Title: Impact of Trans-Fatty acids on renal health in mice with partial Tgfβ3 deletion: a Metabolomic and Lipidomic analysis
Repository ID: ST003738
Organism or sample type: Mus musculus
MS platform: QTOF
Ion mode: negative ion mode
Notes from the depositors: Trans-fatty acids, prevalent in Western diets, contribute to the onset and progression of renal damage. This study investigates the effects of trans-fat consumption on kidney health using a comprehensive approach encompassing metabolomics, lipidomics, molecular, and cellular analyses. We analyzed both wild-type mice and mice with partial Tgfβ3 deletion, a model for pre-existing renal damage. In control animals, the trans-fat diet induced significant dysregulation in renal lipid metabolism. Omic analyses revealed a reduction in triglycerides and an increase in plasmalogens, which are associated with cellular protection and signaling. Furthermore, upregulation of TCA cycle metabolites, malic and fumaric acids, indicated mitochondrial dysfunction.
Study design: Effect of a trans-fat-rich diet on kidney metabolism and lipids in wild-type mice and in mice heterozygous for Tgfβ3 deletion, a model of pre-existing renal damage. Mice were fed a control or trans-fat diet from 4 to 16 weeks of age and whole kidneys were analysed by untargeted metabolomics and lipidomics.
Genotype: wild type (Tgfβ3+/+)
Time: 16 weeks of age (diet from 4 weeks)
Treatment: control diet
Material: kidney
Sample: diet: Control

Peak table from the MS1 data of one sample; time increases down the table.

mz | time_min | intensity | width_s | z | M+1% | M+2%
1042.483 | 14.16 | 1.2e3 | 31 | - | - | -
401.975 | 14.16 | 1.1e3 | 17 | - | - | -
1013.050 | 14.18 | 1.9e3 | 13 | 2 | 125 | -
773.529 | 14.18 | 1.3e3 | 48 | - | - | -
336.859 | 14.18 | 1.3e3 | 13 | - | - | -
255.942 | 14.18 | 1.1e3 | 32 | - | - | -
456.007 | 14.18 | 1.1e3 | 24 | - | - | -
858.562 | 14.19 | 2.3e3 | 21 | 1 | 58 | -
757.076 | 14.19 | 1.5e3 | 160 | - | - | -
144.959 | 14.19 | 1.1e3 | 10 | - | - | -
140.900 | 14.21 | 1.4e3 | 68 | - | - | -
965.526 | 14.21 | 1.1e3 | 25 | - | - | -
951.496 | 14.21 | 1.0e3 | 33 | - | - | -
608.039 | 14.23 | 2.6e3 | 357 | - | - | -
894.083 | 14.23 | 2.3e3 | 167 | - | - | -
949.155 | 14.23 | 1.9e3 | 117 | - | - | -
256.935 | 14.23 | 1.6e3 | 43 | - | - | -
301.932 | 14.23 | 1.3e3 | 92 | - | - | -
953.107 | 14.23 | 1.2e3 | 168 | - | - | -
330.953 | 14.23 | 1.1e3 | 13 | - | - | -
755.078 | 14.24 | 3.4e3 | 546 | - | - | -
893.087 | 14.24 | 1.8e3 | 167 | - | - | -
218.982 | 14.24 | 1.2e3 | 21 | - | - | -
213.916 | 14.24 | 1.1e3 | 5 | - | - | -
746.046 | 14.24 | 1.0e3 | 26 | - | - | -
933.446 | 14.26 | 3.3e3 | 12 | - | - | -
890.118 | 14.26 | 1.8e3 | 209 | - | - | -
281.967 | 14.26 | 1.3e3 | 10 | - | - | -
382.989 | 14.26 | 1.2e3 | 30 | - | - | -
236.968 | 14.26 | 1.2e3 | 29 | - | - | -
896.080 | 14.26 | 1.1e3 | 23 | - | - | -
952.109 | 14.28 | 1.6e3 | 152 | - | - | -
672.497 | 14.28 | 1.5e3 | 13 | - | - | -
875.143 | 14.28 | 1.4e3 | 217 | - | - | -
129.867 | 14.28 | 1.2e3 | 35 | - | - | -
267.970 | 14.28 | 1.1e3 | 75 | - | - | -
734.498 | 14.28 | 1.1e3 | 23 | - | - | -
1002.441 | 14.29 | 1.4e3 | 14 | - | - | -
448.978 | 14.29 | 1.1e3 | 30 | - | - | -
954.104 | 14.31 | 1.3e3 | 165 | 1 | 72 | -
